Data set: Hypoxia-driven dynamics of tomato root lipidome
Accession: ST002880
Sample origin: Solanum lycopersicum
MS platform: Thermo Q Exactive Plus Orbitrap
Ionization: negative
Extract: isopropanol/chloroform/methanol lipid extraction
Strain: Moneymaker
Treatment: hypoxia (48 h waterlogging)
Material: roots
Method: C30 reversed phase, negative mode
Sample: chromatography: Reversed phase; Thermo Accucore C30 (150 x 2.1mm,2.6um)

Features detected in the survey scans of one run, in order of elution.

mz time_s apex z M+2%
313.0786 1389 1.3e5 - -
239.0596 1391 1.7e5 - -
165.0399 1391 9.4e4 - -
223.0280 1391 8.1e4 - -
101.6335 1391 6.5e4 - -
112.9805 1396 2.5e5 - -
990.7539 1396 6.4e4 1 -
113.0230 1397 3.0e5 - -
114.9327 1400 5.9e5 - -
134.9206 1400 2.2e5 - -
106.9171 1400 1.1e5 - -
332.8269 1400 6.7e4 - -
127.0388 1400 6.6e4 - -
290.8659 1400 6.3e4 - -
158.8923 1402 7.9e4 - -
900.7147 1402 6.7e4 1 -
112.9459 1404 2.1e5 - -
158.9823 1404 1.3e5 - -
158.9104 1404 1.1e5 - -
338.8577 1404 9.6e4 - -
335.8562 1404 9.5e4 - -
340.8596 1404 8.9e4 - -
895.6667 1404 7.2e4 1 -
144.9282 1404 6.1e4 - -
117.9178 1405 5.9e5 - -
100.9245 1405 5.1e5 - -
585.5256 1405 3.5e5 1 -
115.9153 1405 1.4e5 - -
371.2241 1405 1.4e5 - -
184.8890 1405 1.2e5 - -
188.8871 1405 1.1e5 - -
116.9237 1405 1.1e5 - -
112.9977 1405 9.4e4 - -
212.8490 1405 7.9e4 - -
826.6325 1405 7.2e4 1 -
134.8934 1407 6.7e5 - -
200.8583 1407 5.7e5 - -
130.9278 1407 3.5e5 - -
138.0185 1407 3.3e5 - -
336.8557 1407 1.8e5 - -
190.8876 1407 1.7e5 - -
224.8799 1407 1.7e5 - -
218.8775 1407 1.4e5 - -
334.8549 1407 1.3e5 - -
115.9156 1407 1.3e5 - -
156.8939 1407 1.3e5 - -
115.8790 1407 1.2e5 - -
694.6359 1407 1.2e5 1 -
330.8570 1407 1.2e5 - -
128.0340 1407 8.9e4 - -
332.8553 1407 8.2e4 - -
116.8863 1407 8.2e4 - -
144.8657 1407 7.4e4 - -
230.9864 1407 5.9e4 - -
115.9250 1407 5.7e4 - -
226.9781 1408 6.5e5 - -
259.9008 1408 2.3e5 - -
112.9445 1408 2.0e5 - -
333.8560 1408 1.4e5 - -
115.9598 1408 1.3e5 - -
180.8832 1408 9.1e4 - -
135.8936 1408 8.4e4 - -
116.9683 1408 8.0e4 - -
930.7255 1408 7.6e4 1 -
198.8637 1408 6.8e4 - -
144.9173 1408 6.3e4 - -
209.8493 1408 6.1e4 - -
118.9255 1410 3.2e5 - -
668.6202 1410 1.9e5 1 -
248.9604 1410 1.3e5 - -
280.8984 1410 5.9e4 - -
306.9064 1410 5.9e4 - -
115.8802 1410 5.7e4 - -
782.5965 1410 5.7e4 - -
168.8353 1410 5.6e4 - -
724.6466 1412 3.0e5 1 16
838.6316 1412 2.6e5 1 19
113.0243 1412 1.1e5 - -
159.0411 1412 7.3e4 - -
146.9223 1415 4.0e5 - -
952.7378 1420 1.3e5 1 27
883.6673 1421 2.9e5 1 -
845.6515 1421 5.5e4 1 -
898.6992 1421 1.0e5 1 21
885.6738 1422 5.5e4 1 -
127.0387 1423 6.1e4 - -
975.5632 1424 8.7e4 1 29
112.9803 1426 1.6e5 - -
585.5256 1427 2.0e5 1 -
371.2239 1429 1.4e5 - -
127.0387 1429 7.5e4 - -
112.9976 1429 6.8e4 - -
173.9253 1429 6.3e4 - -
133.9223 1431 5.8e5 - -
383.2594 1431 4.6e5 - -
597.1889 1431 2.3e5 1 -
780.6342 1431 1.9e5 1 -
637.5567 1431 1.2e5 1 -
643.1787 1432 2.7e5 1 19
437.2058 1432 2.0e5 1 -
134.9206 1432 1.7e5 - -
160.8917 1432 1.4e5 - -
158.9091 1432 1.1e5 - -
158.9811 1432 1.1e5 - -
912.6704 1432 1.1e5 1 -
115.9235 1432 1.1e5 - -
583.1365 1432 6.9e4 1 -
159.9818 1432 5.7e4 - -
130.9277 1434 2.7e5 - -
219.8782 1434 2.2e5 - -
136.8904 1434 2.1e5 - -
190.8876 1434 1.5e5 - -
102.9306 1434 1.4e5 - -
218.8775 1434 1.2e5 - -
146.9265 1434 1.2e5 - -
201.8584 1434 1.2e5 - -
160.9900 1434 1.1e5 - -
176.9124 1434 1.1e5 - -
188.8871 1434 1.0e5 - -
407.1689 1434 9.8e4 1 -
116.9315 1434 8.0e4 - -
978.7538 1434 7.9e4 1 -
434.3722 1434 7.9e4 - -
116.8861 1434 7.2e4 - -
236.9299 1434 7.2e4 - -
144.9587 1434 6.7e4 - -
146.9378 1434 6.3e4 - -
116.9229 1434 6.2e4 - -
206.8503 1434 6.0e4 - -
271.0160 1434 5.9e4 - -
209.8494 1434 5.6e4 - -
134.8934 1436 6.2e5 - -
114.9327 1436 5.9e5 - -
100.9245 1436 4.7e5 - -
145.9301 1436 2.8e5 - -
160.9174 1436 2.6e5 - -
112.9801 1436 2.5e5 - -
159.8929 1436 1.3e5 - -
158.9678 1436 1.2e5 - -
187.8881 1436 1.1e5 - -
159.0409 1436 9.4e4 - -
135.8936 1436 8.5e4 - -
158.8920 1436 7.3e4 - -
180.8832 1436 6.5e4 - -
509.4939 1436 6.1e4 - -
210.8481 1436 6.0e4 - -
260.8992 1436 5.6e4 - -
724.6467 1437 4.9e5 1 16
142.9279 1437 4.7e5 - -
131.9144 1437 2.0e5 - -
224.8799 1437 1.5e5 - -
353.2125 1437 1.3e5 1 -
157.9000 1437 1.3e5 - -
792.6336 1437 1.1e5 1 -
838.6236 1437 1.1e5 1 -
871.6671 1437 1.0e5 - -
483.1958 1437 8.5e4 - -
192.8897 1437 6.7e4 - -
144.9163 1437 6.0e4 - -
370.2220 1439 5.4e5 - -
200.8583 1439 4.7e5 - -
220.8771 1439 2.4e5 - -
236.0827 1439 2.2e5 - -
433.3688 1439 2.0e5 - -
101.9227 1439 1.4e5 - -
134.9206 1439 1.4e5 - -
333.8560 1439 1.3e5 - -
221.8784 1439 1.3e5 - -
290.8658 1439 7.0e4 - -
332.8554 1439 6.5e4 - -
115.9405 1439 6.4e4 - -
116.9306 1439 6.1e4 - -
124.9901 1439 6.0e4 - -
189.9204 1440 2.9e5 - -
235.0848 1440 2.2e5 - -
118.9352 1440 1.7e5 - -
158.9676 1440 1.1e5 - -
845.6508 1440 7.4e4 - -
319.8728 1440 7.1e4 - -
189.8882 1440 6.9e4 - -
251.8853 1440 6.4e4 - -
233.9304 1440 6.3e4 - -
329.9018 1440 5.6e4 - -
101.9323 1442 5.7e5 - -
222.8778 1442 3.1e5 - -
213.9103 1442 2.7e5 1 -
216.8791 1442 2.1e5 - -
551.1990 1442 1.6e5 1 -
384.2628 1442 1.3e5 - -
115.8786 1442 1.2e5 - -
128.9273 1442 1.1e5 - -
145.9256 1442 1.1e5 - -
303.8985 1442 1.0e5 - -
256.9063 1442 9.4e4 - -
180.9724 1442 8.6e4 - -
338.8577 1442 8.6e4 - -
294.9504 1442 7.5e4 - -
101.9400 1442 7.5e4 - -
164.8945 1442 7.0e4 - -
170.8324 1442 6.8e4 - -
